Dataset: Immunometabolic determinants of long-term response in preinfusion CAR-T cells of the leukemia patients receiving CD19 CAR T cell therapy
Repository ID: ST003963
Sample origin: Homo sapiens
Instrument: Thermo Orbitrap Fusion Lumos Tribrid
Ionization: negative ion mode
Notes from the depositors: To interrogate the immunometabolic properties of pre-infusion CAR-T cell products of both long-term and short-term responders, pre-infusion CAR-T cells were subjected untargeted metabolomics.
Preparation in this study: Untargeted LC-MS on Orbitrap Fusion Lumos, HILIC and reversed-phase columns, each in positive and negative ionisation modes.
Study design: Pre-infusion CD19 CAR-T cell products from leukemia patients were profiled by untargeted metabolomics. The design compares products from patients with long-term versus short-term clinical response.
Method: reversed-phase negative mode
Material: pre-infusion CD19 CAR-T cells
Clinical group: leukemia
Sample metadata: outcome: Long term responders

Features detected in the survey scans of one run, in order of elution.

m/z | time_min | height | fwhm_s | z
454.996 | 8.39 | 2.0e5 | 34 | -
320.979 | 8.39 | 7.1e4 | 5 | -
457.049 | 8.39 | 6.8e4 | 5 | -
469.012 | 8.40 | 2.3e5 | 57 | -
492.993 | 8.40 | 1.3e5 | 40 | -
471.047 | 8.40 | 1.1e5 | 50 | -
255.006 | 8.40 | 8.1e4 | 5 | -
477.018 | 8.41 | 2.4e5 | 59 | -
129.020 | 8.41 | 9.2e4 | 9 | -
166.994 | 8.41 | 9.1e4 | 11 | -
416.981 | 8.41 | 7.4e4 | 4 | -
126.905 | 8.41 | 6.7e4 | 5 | -
527.053 | 8.42 | 1.2e5 | 36 | -
190.994 | 8.42 | 8.3e4 | 8 | -
541.031 | 8.43 | 1.8e5 | 39 | -
495.046 | 8.43 | 1.2e5 | 45 | -
134.895 | 8.43 | 8.0e4 | 9 | -
530.990 | 8.43 | 7.4e4 | 5 | -
194.925 | 8.44 | 9.0e4 | 32 | -
131.035 | 8.44 | 8.3e4 | 43 | -
233.155 | 8.44 | 8.0e4 | 4 | -
579.065 | 8.44 | 7.1e4 | 3 | -
549.018 | 8.45 | 2.0e5 | 39 | -
523.022 | 8.45 | 1.8e5 | 51 | -
502.996 | 8.45 | 1.7e5 | 49 | -
201.908 | 8.45 | 1.0e5 | 3 | -
585.038 | 8.45 | 8.6e4 | 4 | -
625.051 | 8.45 | 8.0e4 | 3 | -
531.047 | 8.46 | 1.2e5 | 53 | -
145.051 | 8.46 | 8.8e4 | 11 | -
468.993 | 8.47 | 1.9e5 | 58 | -
515.034 | 8.47 | 1.4e5 | 41 | -
575.034 | 8.47 | 1.1e5 | 27 | -
541.051 | 8.47 | 7.8e4 | 5 | -
330.983 | 8.47 | 6.9e4 | 4 | -
122.025 | 8.47 | 6.6e4 | 9 | -
192.930 | 8.48 | 1.8e5 | 88 | -
202.138 | 8.48 | 1.4e5 | 6 | -
523.041 | 8.48 | 1.3e5 | 51 | -
438.984 | 8.48 | 1.0e5 | 27 | -
